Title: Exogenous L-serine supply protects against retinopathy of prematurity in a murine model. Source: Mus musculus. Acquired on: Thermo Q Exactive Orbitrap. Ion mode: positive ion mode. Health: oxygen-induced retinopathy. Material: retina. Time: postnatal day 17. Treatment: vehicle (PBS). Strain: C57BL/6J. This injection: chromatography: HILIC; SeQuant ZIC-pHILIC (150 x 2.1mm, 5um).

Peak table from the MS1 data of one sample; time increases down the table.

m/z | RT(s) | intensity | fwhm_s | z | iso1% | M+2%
89.0552 | 506 | 3.8e4 | 12 | - | - | -
84.6780 | 506 | 3.3e4 | 27 | - | - | -
69.8931 | 506 | 2.5e4 | 15 | - | - | -
127.0388 | 506 | 2.3e4 | 9 | - | - | -
135.0298 | 507 | 2.5e5 | 4 | - | - | -
144.0653 | 507 | 1.8e5 | 16 | - | - | -
168.0894 | 507 | 1.7e5 | 15 | - | - | -
442.1182 | 507 | 1.6e5 | 13 | - | - | -
99.0443 | 507 | 1.0e5 | 15 | - | - | -
201.0863 | 507 | 5.8e4 | 8 | - | - | -
159.0762 | 507 | 3.4e4 | 14 | - | - | -
78.3577 | 507 | 3.4e4 | 21 | - | - | -
136.0633 | 507 | 3.0e4 | 16 | - | - | -
277.1830 | 507 | 2.6e4 | 17 | - | - | -
126.0773 | 507 | 2.4e4 | 14 | - | - | -
163.0727 | 508 | 9.0e4 | 16 | - | - | -
132.1286 | 508 | 6.7e4 | 16 | - | - | -
95.0131 | 508 | 3.4e4 | 14 | - | - | -
246.1326 | 508 | 2.7e4 | 17 | - | - | -
133.9958 | 508 | 2.5e4 | 29 | - | - | -
100.6465 | 508 | 2.2e4 | 17 | - | - | -
80.0500 | 510 | 6.7e4 | 24 | - | - | -
79.0422 | 510 | 6.1e4 | 24 | - | - | -
105.9539 | 510 | 5.3e4 | 12 | - | - | -
267.0577 | 510 | 4.8e4 | 14 | - | - | -
218.1129 | 510 | 4.4e4 | 11 | - | - | -
84.6772 | 510 | 3.3e4 | 20 | - | - | -
221.8965 | 510 | 2.2e4 | 29 | - | - | -
276.1796 | 511 | 1.5e5 | 16 | - | - | -
313.1243 | 511 | 1.3e5 | 9 | 1 | 16 | -
132.0738 | 511 | 8.6e4 | 16 | - | - | -
86.1111 | 511 | 8.1e4 | 10 | - | - | -
213.1126 | 511 | 7.7e4 | 16 | - | - | -
139.1481 | 511 | 5.0e4 | 14 | - | - | -
417.0861 | 511 | 3.3e4 | 9 | - | - | -
341.0609 | 511 | 3.2e4 | 14 | - | - | -
443.1215 | 511 | 2.2e4 | 16 | - | - | -
138.1154 | 512 | 1.6e5 | 13 | - | - | -
395.1044 | 512 | 1.4e5 | 12 | 1 | 15 | 9
74.0871 | 512 | 6.8e4 | 8 | - | - | -
145.0139 | 512 | 4.3e4 | 40 | - | - | -
188.0243 | 512 | 4.3e4 | 8 | - | - | -
138.1217 | 512 | 3.5e4 | 13 | - | - | -
87.0937 | 512 | 3.3e4 | 8 | - | - | -
157.1330 | 512 | 2.3e4 | 36 | - | - | -
175.0707 | 514 | 2.2e5 | 8 | - | - | -
184.0632 | 514 | 1.3e5 | 14 | - | - | -
162.0391 | 514 | 1.1e5 | 9 | - | - | -
69.0705 | 514 | 1.1e5 | 12 | - | - | -
91.1073 | 514 | 1.1e5 | 14 | - | - | -
158.0443 | 514 | 1.0e5 | 9 | - | - | -
290.1674 | 514 | 6.0e4 | 9 | - | - | -
217.1540 | 514 | 5.4e4 | 12 | - | - | -
133.0988 | 514 | 5.0e4 | 13 | - | - | -
175.0350 | 514 | 4.4e4 | 17 | - | - | -
145.9788 | 514 | 3.3e4 | 48 | - | - | -
104.1071 | 514 | 2.7e4 | 23 | - | - | -
197.0524 | 514 | 2.7e4 | 10 | - | - | -
88.4587 | 514 | 2.6e4 | 16 | - | - | -
91.1136 | 514 | 2.3e4 | 14 | - | - | -
310.1307 | 514 | 2.2e4 | 12 | - | - | -
420.1359 | 514 | 2.2e4 | 12 | - | - | -
283.1504 | 515 | 8.7e4 | 9 | - | - | -
105.9536 | 515 | 6.2e4 | 53 | - | - | -
155.0099 | 515 | 5.0e4 | 12 | - | - | -
128.0453 | 515 | 2.9e4 | 17 | - | - | -
88.0397 | 515 | 2.6e4 | 10 | - | - | -
197.1137 | 515 | 2.6e4 | 13 | - | - | -
86.0822 | 516 | 7.2e4 | 14 | - | - | -
255.0040 | 516 | 6.1e4 | 19 | - | - | -
234.0786 | 516 | 5.5e4 | 14 | - | - | -
74.0871 | 516 | 5.5e4 | 5 | - | - | -
134.0459 | 516 | 4.7e4 | 13 | - | - | -
92.0944 | 516 | 4.3e4 | 14 | - | - | -
253.0056 | 516 | 4.2e4 | 18 | - | - | -
144.9506 | 516 | 4.2e4 | 9 | - | - | -
326.0839 | 516 | 2.9e4 | 10 | - | - | -
196.0199 | 518 | 6.5e4 | 13 | - | - | -
109.0510 | 518 | 2.8e4 | 13 | - | - | -
175.0530 | 519 | 6.7e4 | 12 | - | - | -
105.0370 | 519 | 4.1e4 | 11 | - | - | -
169.0717 | 519 | 4.1e4 | 18 | - | - | -
211.9792 | 519 | 2.2e4 | 18 | - | - | -
152.5789 | 519 | 2.2e4 | 12 | - | - | -
107.0656 | 520 | 1.3e5 | 11 | - | - | -
301.1066 | 520 | 1.2e5 | 10 | - | - | -
91.0401 | 520 | 9.5e4 | 12 | - | - | -
134.0310 | 520 | 6.2e4 | 12 | - | - | -
157.0708 | 520 | 6.0e4 | 10 | - | - | -
155.0746 | 520 | 4.7e4 | 13 | - | - | -
194.0215 | 520 | 4.4e4 | 18 | - | - | -
105.0007 | 520 | 4.3e4 | 13 | - | - | -
307.1207 | 520 | 3.6e4 | 10 | - | - | -
285.0819 | 520 | 3.5e4 | 5 | - | - | -
111.0592 | 520 | 2.9e4 | 13 | - | - | -
151.0575 | 521 | 1.4e5 | 13 | - | - | -
140.0440 | 521 | 1.2e5 | 11 | - | - | -
113.0475 | 521 | 6.4e4 | 8 | - | - | -
228.0347 | 521 | 6.0e4 | 9 | - | - | -
139.9875 | 521 | 4.1e4 | 16 | - | - | -
115.0212 | 521 | 3.5e4 | 11 | - | - | -
108.0601 | 521 | 2.5e4 | 15 | - | - | -
112.0289 | 523 | 1.1e5 | 7 | - | - | -
224.0579 | 523 | 9.0e4 | 15 | - | - | -
417.1227 | 523 | 8.5e4 | 11 | - | - | -
151.0551 | 523 | 5.7e4 | 11 | - | - | -
85.0111 | 523 | 4.6e4 | 11 | - | - | -
89.0423 | 523 | 3.9e4 | 13 | - | - | -
365.0265 | 523 | 2.8e4 | 6 | - | - | -
252.1082 | 523 | 2.3e4 | 23 | - | - | -
150.0254 | 524 | 1.5e5 | 8 | - | - | -
150.0919 | 524 | 1.4e5 | 8 | 1 | 14 | -
133.0043 | 524 | 6.6e4 | 10 | - | - | -
133.0600 | 524 | 5.7e4 | 16 | - | - | -
156.1077 | 524 | 4.6e4 | 11 | - | - | -
98.0716 | 526 | 2.6e5 | 6 | - | - | -
101.0712 | 526 | 1.4e5 | 7 | - | - | -
97.0763 | 526 | 9.1e4 | 6 | - | - | -
83.0608 | 526 | 9.0e4 | 8 | - | - | -
112.0869 | 526 | 8.2e4 | 8 | - | - | -
84.0561 | 526 | 7.4e4 | 6 | - | - | -
140.0815 | 526 | 6.3e4 | 7 | - | - | -
111.0556 | 526 | 5.1e4 | 18 | - | - | -
132.0947 | 526 | 4.3e4 | 12 | - | - | -
100.0508 | 526 | 4.0e4 | 15 | - | - | -
169.0351 | 526 | 4.0e4 | 8 | - | - | -
115.1230 | 526 | 3.8e4 | 47 | - | - | -
113.0710 | 526 | 3.2e4 | 8 | - | - | -
85.0401 | 526 | 2.8e4 | 25 | - | - | -
270.0904 | 526 | 2.4e4 | 14 | - | - | -
157.0603 | 527 | 2.2e5 | 12 | 1 | 6 | -
168.0761 | 527 | 8.0e4 | 11 | - | - | -
228.0970 | 527 | 4.1e4 | 11 | - | - | -
213.1226 | 527 | 3.9e4 | 12 | - | - | -
512.1718 | 527 | 3.2e4 | 14 | - | - | -
282.0476 | 528 | 1.3e5 | 8 | - | - | -
93.0451 | 528 | 1.1e5 | 7 | - | - | -
509.1584 | 528 | 6.1e4 | 8 | - | - | -
202.1178 | 528 | 3.7e4 | 15 | - | - | -
245.0890 | 528 | 3.2e4 | 14 | - | - | -
140.0469 | 528 | 2.9e4 | 8 | - | - | -
244.1606 | 528 | 2.8e4 | 11 | - | - | -
177.0873 | 528 | 2.6e4 | 14 | - | - | -
216.0971 | 530 | 2.2e4 | 11 | - | - | -
113.0476 | 531 | 1.8e5 | 12 | - | - | -
95.0244 | 531 | 7.5e4 | 12 | - | - | -
94.0404 | 531 | 7.5e4 | 15 | - | - | -
182.0475 | 531 | 3.2e4 | 12 | - | - | -
348.0651 | 531 | 3.2e4 | 11 | - | - | -
256.0959 | 531 | 3.1e4 | 17 | - | - | -
112.0293 | 533 | 1.7e5 | 12 | - | - | -
378.1317 | 533 | 5.7e4 | 11 | - | - | -
277.0843 | 533 | 2.3e4 | 16 | - | - | -
147.0105 | 534 | 1.5e5 | 47 | - | - | -
199.0081 | 535 | 5.2e4 | 15 | - | - | -
166.0206 | 535 | 3.3e4 | 24 | - | - | -
197.9878 | 536 | 1.5e5 | 12 | - | - | -
80.9483 | 536 | 5.6e4 | 11 | - | - | -
130.0609 | 536 | 3.3e4 | 14 | - | - | -
174.9719 | 536 | 2.9e4 | 11 | - | - | -
190.0566 | 536 | 2.6e4 | 41 | - | - | -
247.0567 | 536 | 2.3e4 | 6 | - | - | -
156.9836 | 538 | 4.4e4 | 12 | - | - | -
95.0607 | 539 | 2.0e5 | 10 | - | - | -
188.0368 | 539 | 1.2e5 | 22 | - | - | -
152.0889 | 539 | 9.4e4 | 9 | - | - | -
223.0445 | 539 | 7.8e4 | 40 | - | - | -
179.0400 | 539 | 6.5e4 | 6 | - | - | -
177.0430 | 539 | 4.5e4 | 6 | - | - | -
713.0648 | 539 | 4.0e4 | 12 | - | - | -
711.0674 | 539 | 3.7e4 | 9 | - | - | -
715.0618 | 539 | 3.2e4 | 12 | - | - | -
88.0641 | 539 | 2.2e4 | 6 | - | - | -
81.0452 | 541 | 2.2e5 | 10 | - | - | -
388.0716 | 541 | 1.2e5 | 8 | - | - | -
204.0860 | 541 | 9.2e4 | 25 | - | - | -
138.0547 | 541 | 6.1e4 | 18 | - | - | -
154.0564 | 541 | 3.9e4 | 5 | - | - | -
259.1030 | 541 | 2.9e4 | 16 | - | - | -
387.0751 | 541 | 2.7e4 | 7 | - | - | -
160.0424 | 541 | 2.5e4 | 10 | - | - | -
154.0605 | 542 | 1.1e5 | 18 | - | - | -
206.0475 | 542 | 8.2e4 | 11 | - | - | -
240.1083 | 542 | 6.2e4 | 10 | - | - | -
186.0755 | 542 | 4.6e4 | 17 | - | - | -
605.1455 | 542 | 4.2e4 | 21 | - | - | -
78.3572 | 542 | 2.5e4 | 16 | - | - | -
150.0771 | 542 | 2.2e4 | 19 | - | - | -
217.1176 | 543 | 1.4e5 | 9 | - | - | -
119.0161 | 543 | 1.1e5 | 4 | - | - | -
310.1136 | 543 | 8.8e4 | 9 | - | - | -
86.0605 | 543 | 6.9e4 | 77 | - | - | -
629.1108 | 543 | 4.8e4 | 8 | - | - | -
346.0536 | 543 | 3.9e4 | 10 | - | - | -
170.0641 | 543 | 3.4e4 | 25 | - | - | -
96.0447 | 543 | 2.3e4 | 29 | - | - | -
631.1094 | 543 | 2.3e4 | 9 | - | - | -
113.1074 | 545 | 8.2e4 | 176 | - | - | -
136.0424 | 545 | 3.4e4 | 13 | - | - | -
398.1296 | 545 | 2.3e4 | 9 | - | - | -
111.0384 | 545 | 2.3e4 | 14 | - | - | -
284.0124 | 546 | 2.0e5 | 14 | 1 | 10 | -
139.1226 | 546 | 6.1e4 | 106 | - | - | -
222.0965 | 546 | 2.9e4 | 17 | - | - | -
151.0477 | 546 | 2.8e4 | 14 | - | - | -
84.6763 | 546 | 2.6e4 | 18 | - | - | -
151.9877 | 546 | 2.2e4 | 14 | - | - | -
119.0161 | 547 | 2.0e5 | 10 | - | - | -
285.1130 | 547 | 1.7e5 | 8 | - | - | -
111.0918 | 547 | 1.0e5 | 101 | - | - | -
527.1834 | 547 | 9.6e4 | 15 | 1 | 25 | -
129.1021 | 547 | 5.5e4 | 16 | - | - | -
562.1917 | 547 | 3.9e4 | 6 | - | - | -
152.5790 | 547 | 3.2e4 | 13 | - | - | -
151.5361 | 547 | 3.2e4 | 13 | - | - | -
206.1016 | 547 | 2.8e4 | 20 | - | - | -
84.6768 | 547 | 2.8e4 | 13 | - | - | -
86.0969 | 548 | 1.8e5 | 23 | - | - | -
109.0510 | 548 | 6.2e4 | 15 | - | - | -
220.0631 | 548 | 3.6e4 | 9 | - | - | -
136.0270 | 548 | 3.0e4 | 14 | - | - | -
404.1220 | 548 | 2.8e4 | 16 | - | - | -
100.6454 | 548 | 2.4e4 | 10 | - | - | -
90.0554 | 550 | 1.2e5 | 10 | - | - | -
160.0964 | 550 | 8.4e4 | 13 | - | - | -
134.0459 | 550 | 7.3e4 | 18 | - | - | -
128.0454 | 550 | 6.0e4 | 18 | - | - | -
136.0139 | 550 | 3.4e4 | 17 | - | - | -
574.2089 | 550 | 3.3e4 | 8 | - | - | -
88.4580 | 551 | 2.9e4 | 16 | - | - | -
574.0935 | 552 | 2.1e5 | 8 | 1 | 18 | -
284.1824 | 552 | 1.3e5 | 12 | - | - | -
430.1557 | 552 | 9.6e4 | 14 | 1 | 18 | -
152.0242 | 552 | 4.3e4 | 9 | - | - | -
284.0098 | 554 | 1.7e5 | 13 | 1 | 11 | -
257.1235 | 554 | 3.6e4 | 17 | - | - | -
372.1979 | 554 | 3.1e4 | 16 | - | - | -
387.0460 | 554 | 2.3e4 | 18 | - | - | -
120.0655 | 555 | 5.7e4 | 11 | - | - | -
227.1129 | 555 | 5.1e4 | 16 | - | - | -
144.0701 | 555 | 3.9e4 | 10 | - | - | -
148.0424 | 555 | 3.1e4 | 14 | - | - | -
300.1196 | 556 | 1.2e5 | 13 | - | - | -
224.1121 | 556 | 7.7e4 | 13 | - | - | -
324.0519 | 556 | 3.0e4 | 14 | - | - | -
113.0347 | 558 | 7.3e4 | 9 | - | - | -
267.1329 | 558 | 6.3e4 | 10 | - | - | -
95.0244 | 558 | 3.8e4 | 12 | - | - | -
218.1128 | 558 | 2.4e4 | 13 | - | - | -
307.0770 | 558 | 2.3e4 | 22 | - | - | -
103.9554 | 559 | 1.1e5 | 18 | - | - | -
174.0381 | 559 | 7.1e4 | 16 | - | - | -
160.1805 | 559 | 3.5e4 | 30 | - | - | -
457.1894 | 559 | 2.2e4 | 8 | - | - | -
255.0717 | 559 | 2.2e4 | 6 | - | - | -
139.0975 | 560 | 8.1e4 | 13 | - | - | -
110.0714 | 560 | 4.7e4 | 17 | - | - | -
112.0871 | 560 | 2.7e4 | 4 | - | - | -
73.0766 | 560 | 2.7e4 | 5 | - | - | -
257.0735 | 561 | 3.2e4 | 9 | - | - | -
254.0683 | 563 | 2.3e5 | 12 | - | - | -
243.1696 | 563 | 5.8e4 | 10 | - | - | -
123.0844 | 563 | 3.9e4 | 14 | - | - | -
123.9642 | 563 | 3.9e4 | 17 | - | - | -
258.0753 | 563 | 3.7e4 | 11 | - | - | -
273.1070 | 563 | 3.0e4 | 9 | - | - | -
152.0700 | 563 | 2.9e4 | 5 | - | - | -
144.0709 | 563 | 2.3e4 | 6 | - | - | -
105.9536 | 564 | 5.3e4 | 23 | - | - | -
144.9508 | 564 | 2.4e4 | 9 | - | - | -
244.0783 | 565 | 9.7e4 | 12 | - | - | -
323.0571 | 565 | 7.7e4 | 27 | - | - | -
88.0509 | 565 | 6.0e4 | 16 | - | - | -
132.9645 | 565 | 4.0e4 | 10 | - | - | -
144.9500 | 565 | 3.8e4 | 21 | - | - | -
69.8920 | 565 | 3.1e4 | 9 | - | - | -
229.0494 | 567 | 1.8e5 | 25 | - | - | -
103.9556 | 567 | 1.4e5 | 8 | - | - | -
100.1112 | 567 | 6.8e4 | 8 | - | - | -
263.0686 | 567 | 6.1e4 | 5 | - | - | -
489.7225 | 567 | 3.9e4 | 4 | - | - | -
203.3136 | 568 | 1.4e5 | 17 | - | - | -
574.7493 | 568 | 7.4e4 | 8 | - | - | -
279.5731 | 568 | 7.2e4 | 16 | - | - | -
204.2717 | 568 | 5.6e4 | 8 | - | - | -
100.6462 | 568 | 5.6e4 | 7 | - | - | -
204.2805 | 569 | 1.6e5 | 4 | - | - | -
100.1118 | 569 | 1.5e5 | 10 | - | - | -
78.3571 | 569 | 1.4e5 | 15 | - | - | -
118.0160 | 569 | 1.0e5 | 11 | - | - | -
118.1558 | 569 | 1.0e5 | 14 | - | - | -
69.8928 | 569 | 9.2e4 | 12 | - | - | -
85.0148 | 569 | 8.3e4 | 14 | - | - | -
115.5374 | 569 | 7.0e4 | 15 | - | - | -
91.6853 | 569 | 6.4e4 | 11 | - | - | -
629.0381 | 569 | 6.3e4 | 17 | - | - | -
78.3579 | 571 | 1.6e5 | 12 | - | - | -
133.9967 | 571 | 9.2e4 | 12 | - | - | -
157.2588 | 571 | 8.7e4 | 14 | - | - | -
462.1555 | 571 | 8.2e4 | 16 | - | - | -
84.5110 | 571 | 6.3e4 | 16 | - | - | -
203.3230 | 571 | 5.9e4 | 15 | - | - | -
78.3263 | 571 | 5.8e4 | 17 | - | - | -
83.7906 | 571 | 5.8e4 | 11 | - | - | -
69.3274 | 571 | 5.2e4 | 11 | - | - | -
93.1504 | 571 | 5.0e4 | 14 | - | - | -
87.7173 | 571 | 3.5e4 | 19 | - | - | -
81.0452 | 572 | 1.7e5 | 14 | - | - | -
84.6761 | 572 | 1.5e5 | 7 | - | - | -
88.4577 | 572 | 1.1e5 | 8 | - | - | -
291.0693 | 572 | 1.1e5 | 25 | - | - | -
100.6463 | 572 | 1.0e5 | 8 | - | - | -
353.8381 | 572 | 9.6e4 | 12 | - | - | -
462.1499 | 572 | 9.6e4 | 14 | - | - | -
226.4540 | 572 | 9.5e4 | 14 | - | - | -
629.0456 | 572 | 8.4e4 | 12 | - | - | -
291.0206 | 572 | 8.4e4 | 9 | - | - | -
827.6645 | 572 | 8.2e4 | 8 | - | - | -
162.1119 | 572 | 6.7e4 | 18 | - | - | -
905.8148 | 572 | 6.6e4 | 17 | - | - | -
78.3268 | 572 | 6.5e4 | 14 | - | - | -
91.6859 | 572 | 6.4e4 | 10 | - | - | -
78.3590 | 572 | 6.4e4 | 15 | - | - | -
69.8671 | 572 | 6.0e4 | 14 | - | - | -
684.0120 | 572 | 5.7e4 | 7 | - | - | -
87.2674 | 572 | 5.6e4 | 14 | - | - | -
69.9190 | 572 | 5.3e4 | 15 | - | - | -
86.1582 | 572 | 5.1e4 | 17 | - | - | -
89.7853 | 572 | 4.6e4 | 14 | - | - | -
94.6508 | 572 | 4.5e4 | 10 | - | - | -
149.0999 | 572 | 4.1e4 | 11 | - | - | -
83.3703 | 572 | 4.1e4 | 15 | - | - | -
84.4263 | 572 | 3.9e4 | 12 | - | - | -
86.5987 | 572 | 3.8e4 | 15 | - | - | -
84.2134 | 572 | 3.8e4 | 14 | - | - | -
90.9663 | 572 | 3.8e4 | 11 | - | - | -
85.7205 | 572 | 3.8e4 | 7 | - | - | -
82.7459 | 572 | 3.5e4 | 10 | - | - | -
78.3251 | 572 | 3.3e4 | 14 | - | - | -
98.9844 | 574 | 1.9e5 | 10 | - | - | -
102.0910 | 574 | 1.7e5 | 15 | - | - | -
74.0242 | 574 | 1.6e5 | 11 | - | - | -
78.3567 | 574 | 1.5e5 | 10 | - | - | -
88.4582 | 574 | 1.2e5 | 11 | - | - | -
119.0658 | 574 | 1.0e5 | 10 | - | - | -
133.9954 | 574 | 9.9e4 | 11 | - | - | -
353.8332 | 574 | 9.3e4 | 16 | - | - | -
69.8921 | 574 | 7.6e4 | 11 | - | - | -
187.1514 | 574 | 7.1e4 | 16 | - | - | -
88.3987 | 574 | 7.0e4 | 11 | - | - | -
82.9535 | 574 | 6.4e4 | 12 | - | - | -
157.2599 | 574 | 6.3e4 | 18 | - | - | -
102.0898 | 574 | 5.9e4 | 11 | - | - | -
81.5190 | 574 | 5.7e4 | 14 | - | - | -
69.8669 | 574 | 5.5e4 | 15 | - | - | -
115.5364 | 574 | 5.5e4 | 18 | - | - | -
86.8214 | 574 | 5.4e4 | 16 | - | - | -
115.4818 | 574 | 5.0e4 | 16 | - | - | -
93.8966 | 574 | 4.7e4 | 9 | - | - | -
78.3881 | 574 | 4.5e4 | 15 | - | - | -
84.0448 | 574 | 4.4e4 | 11 | - | - | -
68.3853 | 574 | 4.2e4 | 10 | - | - | -
133.9266 | 574 | 4.0e4 | 14 | - | - | -
89.0881 | 574 | 3.8e4 | 12 | - | - | -
78.3548 | 574 | 3.4e4 | 17 | - | - | -
78.3600 | 574 | 3.3e4 | 9 | - | - | -
75.2322 | 574 | 3.2e4 | 14 | - | - | -
235.1643 | 575 | 2.0e5 | 10 | - | - | -
258.1076 | 575 | 1.8e5 | 11 | - | - | -
305.0462 | 575 | 1.4e5 | 10 | - | - | -
302.9518 | 575 | 1.2e5 | 7 | - | - | -
84.6748 | 575 | 1.2e5 | 16 | - | - | -
85.0432 | 575 | 8.3e4 | 14 | - | - | -
100.6452 | 575 | 7.1e4 | 16 | - | - | -
67.0076 | 575 | 6.7e4 | 14 | - | - | -
146.0524 | 575 | 6.6e4 | 14 | - | - | -
90.4911 | 575 | 5.3e4 | 19 | - | - | -
67.6148 | 575 | 5.1e4 | 9 | - | - | -
100.6007 | 575 | 3.9e4 | 17 | - | - | -
77.8074 | 575 | 3.6e4 | 15 | - | - | -
79.5329 | 575 | 3.3e4 | 5 | - | - | -
205.1780 | 576 | 2.0e5 | 15 | - | - | -
204.9356 | 576 | 1.5e5 | 18 | - | - | -
160.0599 | 576 | 1.1e5 | 8 | - | - | -
117.7301 | 576 | 9.3e4 | 14 | - | - | -
118.4438 | 576 | 9.0e4 | 12 | - | - | -
204.3343 | 576 | 8.5e4 | 16 | - | - | -
84.6761 | 576 | 8.1e4 | 16 | - | - | -
69.8928 | 576 | 7.7e4 | 8 | - | - | -
78.3883 | 576 | 4.8e4 | 5 | - | - | -
118.1793 | 578 | 7.0e4 | 12 | - | - | -
141.1382 | 578 | 6.7e4 | 21 | - | - | -
69.8931 | 578 | 4.7e4 | 10 | - | - | -
88.4592 | 578 | 4.2e4 | 12 | - | - | -
263.0368 | 578 | 3.5e4 | 21 | - | - | -
88.1125 | 578 | 2.6e4 | 33 | - | - | -
240.0527 | 579 | 1.2e5 | 18 | - | - | -
666.1313 | 579 | 9.5e4 | 7 | - | - | -
371.3144 | 579 | 7.0e4 | 126 | - | - | -
281.0474 | 579 | 6.9e4 | 26 | - | - | -
